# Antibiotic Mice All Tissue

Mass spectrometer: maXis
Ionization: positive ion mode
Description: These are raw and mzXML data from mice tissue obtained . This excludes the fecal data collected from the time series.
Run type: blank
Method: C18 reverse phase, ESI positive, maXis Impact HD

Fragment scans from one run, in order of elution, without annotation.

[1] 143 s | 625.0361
393.9714   4, 477.9922   6, 540.0074   14, 558.0179   5, 622.0315   100, 623.0341   23

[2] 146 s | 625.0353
477.9885   5, 540.0032   11, 622.0270   100, 623.0302   25

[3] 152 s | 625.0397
477.9848   6, 540.0075   15, 558.0135   5, 622.0288   100, 623.0342   24

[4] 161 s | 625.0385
393.9676   4, 477.9919   5, 540.0049   12, 622.0290   100, 623.0328   22

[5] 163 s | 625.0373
477.9864   5, 540.0062   13, 622.0290   100, 623.0322   25

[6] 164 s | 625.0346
477.9901   8, 540.0085   14, 622.0301   100, 623.0322   25

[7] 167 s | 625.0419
477.9878   6, 540.0058   12, 622.0283   100, 623.0311   22

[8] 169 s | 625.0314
477.9916   6, 540.0066   12, 622.0323   100, 623.0349   23

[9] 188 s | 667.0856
477.9972   5, 483.0588   7, 540.0143   9, 621.9756   12, 622.0298   100, 623.0245   12

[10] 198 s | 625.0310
477.9878   6, 540.0060   15, 622.0295   100, 623.0318   24

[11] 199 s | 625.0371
477.9896   6, 540.0044   13, 558.0164   5, 622.0276   100, 623.0311   25

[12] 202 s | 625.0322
393.9689   4, 475.9970   4, 477.9865   5, 540.0038   17, 558.0197   5, 621.8948   8, 622.0234   100, 623.0282   25

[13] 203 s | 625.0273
477.9884   6, 540.0042   15, 558.0172   6, 622.0268   100, 623.0287   23

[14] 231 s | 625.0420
477.9890   6, 540.0057   12, 558.0162   4, 622.0297   100, 623.0331   26

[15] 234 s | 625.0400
393.9627   4, 455.9850   5, 475.9830   4, 477.9862   8, 539.9923   20, 541.0043   4, 557.9901   6, 622.0110   100, 623.0118   26

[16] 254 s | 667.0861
205.1045   5, 477.9939   5, 540.0074   11, 573.0977   5, 621.9434   9, 622.0291   100, 623.0214   10

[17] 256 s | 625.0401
393.9692   5, 477.9901   6, 540.0084   12, 558.0184   4, 622.0302   100, 623.0346   22

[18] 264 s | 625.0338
393.9731   5, 475.9932   4, 477.9898   7, 540.0062   17, 558.0154   5, 622.0292   100, 623.0340   22

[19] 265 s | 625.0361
393.9667   4, 477.9880   7, 540.0051   17, 558.0203   6, 622.0293   100, 623.0317   26

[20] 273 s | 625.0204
477.9890   5, 540.0072   13, 558.0127   4, 622.0295   100, 623.0325   28

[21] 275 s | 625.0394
393.9691   4, 477.9858   5, 540.0037   17, 541.0114   4, 558.0173   5, 622.0289   100, 623.0305   27

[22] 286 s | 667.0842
167.1147   4, 187.1447   4, 251.1060   5, 266.9879   4, 424.8942   4, 475.1930   5, 503.2069   4, 540.0189   6, 621.8972   10, 621.9461   5, 622.0309   100, 622.9799   5, 623.0308   12

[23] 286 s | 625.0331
475.9929   4, 477.9885   6, 540.0054   13, 558.0161   6, 622.0295   100, 623.0337   22

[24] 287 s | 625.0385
393.9715   4, 475.9933   4, 477.9879   5, 540.0046   16, 558.0145   5, 622.0273   100, 623.0298   24

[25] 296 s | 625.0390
393.9707   4, 477.9882   7, 540.0074   17, 558.0154   4, 622.0291   100, 623.0295   21

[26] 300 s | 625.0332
477.9872   6, 540.0063   14, 558.0164   4, 622.0282   100, 623.0284   24

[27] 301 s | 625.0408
477.9924   7, 540.0063   17, 558.0184   6, 622.0295   100, 623.0323   24

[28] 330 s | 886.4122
104.0549   13, 120.0827   29, 130.0612   15, 136.0758   100, 137.0794   11, 159.0908   31, 160.0951   10, 174.1292   9, 187.0744   11, 201.0766   8, 201.1165   8, 213.0864   8, 216.0984   9, 229.1235   9, 251.0924   11, 316.1400   9, 334.1363   8, 397.1664   9

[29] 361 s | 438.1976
119.0849   28, 175.9939   16, 211.0353   16, 303.1146   16, 305.0985   18, 438.2025   100

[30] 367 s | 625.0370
477.9873   7, 540.0073   14, 558.0180   5, 622.0284   100, 623.0320   24

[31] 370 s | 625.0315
393.9692   4, 475.9940   4, 477.9893   8, 540.0069   18, 558.0148   6, 622.0298   100, 623.0323   23

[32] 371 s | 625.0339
477.9901   4, 540.0069   13, 558.0157   4, 622.0297   100, 623.0314   21

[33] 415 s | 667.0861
110.0713   4, 239.2578   4, 477.9963   5, 622.0261   100, 623.0142   11, 623.0444   11

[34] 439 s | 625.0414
393.9699   4, 477.9881   7, 540.0056   17, 558.0131   6, 622.0300   100, 623.0327   28

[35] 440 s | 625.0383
393.9705   6, 455.9908   4, 475.9928   5, 477.9884   7, 540.0060   15, 558.0135   8, 622.0301   100, 623.0308   26

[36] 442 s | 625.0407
477.9900   7, 540.0059   14, 558.0114   5, 622.0298   100, 623.0331   24

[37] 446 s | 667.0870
184.0750   6, 203.0663   6, 271.1412   5, 307.9836   6, 308.2447   6, 477.9937   6, 621.8441   5, 621.9706   13, 622.0277   100, 623.0316   15, 624.0379   11

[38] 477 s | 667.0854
125.9877   5, 181.0853   5, 304.9644   4, 353.9530   5, 542.7516   6, 621.9652   13, 622.0285   100, 622.9800   6, 623.0235   12

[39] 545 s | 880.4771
184.0736   8, 267.9985   15, 268.9872   6, 270.0061   5, 283.0160   7, 283.9974   23, 284.9951   7, 286.0060   6, 303.9935   6, 305.9810   100, 306.9824   9, 319.1877   5, 322.0060   9, 566.2530   5, 575.5062   6, 578.5157   6, 878.4641   6, 880.4673   9

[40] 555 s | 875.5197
184.0712   16, 185.0804   7, 262.0421   6, 265.9919   11, 266.9961   9, 268.0033   81, 281.9977   8, 282.9973   6, 283.9985   100, 285.0044   16, 305.9825   10, 322.0170   10, 323.0215   8, 324.0268   12, 575.5069   23, 576.5205   10, 577.4956   8, 599.4929   7

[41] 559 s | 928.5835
109.1026   8, 152.0761   7, 184.0732   100, 185.0775   8, 186.0762   8, 268.0040   11, 283.9998   39, 286.0716   11, 304.0782   13, 305.9813   19, 623.5079   8, 624.5041   8, 625.5261   39, 626.5285   9, 627.5261   19, 758.5759   15, 759.5748   10, 760.5653   9

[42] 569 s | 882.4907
102.0929   6, 104.1071   9, 109.1009   5, 184.0711   5, 266.9866   6, 268.0009   18, 283.0240   6, 283.9919   38, 305.9794   100, 306.9417   6, 306.9702   10, 520.2230   6, 527.1628   5, 562.2522   8, 599.5031   5, 878.4960   5, 880.4698   22, 882.4897   11

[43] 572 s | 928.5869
104.1055   19, 184.0735   100, 185.0776   15, 188.0920   30, 250.0464   10, 268.0020   30, 268.0570   10, 269.0070   13, 283.9986   74, 305.9830   27, 324.9942   14, 326.0600   16, 339.2885   17, 564.2505   11, 625.5175   79, 626.5290   41, 627.5454   31, 758.5881   14

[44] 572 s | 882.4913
257.9672   5, 264.9572   5, 267.9880   6, 268.9945   5, 282.0024   5, 283.0153   6, 283.9974   32, 303.9882   5, 305.9371   6, 305.9777   100, 306.9821   16, 307.9846   5, 341.2958   7, 391.1522   5, 524.1258   6, 603.5408   7, 880.4762   16, 882.4899   9

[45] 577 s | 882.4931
97.0949   6, 184.0673   12, 238.0890   6, 240.2378   7, 266.0089   6, 268.0030   30, 283.0187   7, 283.9991   24, 305.9793   100, 306.9832   11, 321.1221   6, 322.0122   18, 355.1817   8, 576.5112   6, 599.5085   6, 625.5065   8, 880.4731   9, 882.4880   12

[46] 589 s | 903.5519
184.0726   24, 268.0047   71, 283.9952   100, 284.9998   12, 303.9898   9, 305.9821   56, 322.0103   18, 324.0348   9, 339.2965   9, 341.3009   10, 575.5081   12, 599.5068   30, 600.5041   25, 601.5118   18, 603.5344   17, 606.2656   9, 627.5389   17, 854.4574   10

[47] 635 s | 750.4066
709.3799   100, 710.3828   50, 711.3839   58, 712.3860   15, 713.3919   4

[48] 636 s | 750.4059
709.3781   100, 710.3815   51, 711.3809   48, 712.3884   17

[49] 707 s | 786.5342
124.0875   46, 126.0765   5, 184.0724   100, 185.0777   13, 198.8551   4, 293.9244   4, 297.9161   5, 355.9495   4, 551.3330   13, 607.3823   13, 608.3911   8, 663.4534   4, 664.4507   11

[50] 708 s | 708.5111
439.2054   8, 495.2653   63, 496.2672   21, 551.3263   100, 552.3291   29, 553.3329   9, 607.3909   89, 608.3943   40, 609.3986   8, 663.4534   55, 664.4539   25, 665.4597   5

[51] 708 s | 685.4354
126.0507   3, 525.3949   3, 552.3336   5, 553.3303   5, 685.4410   100
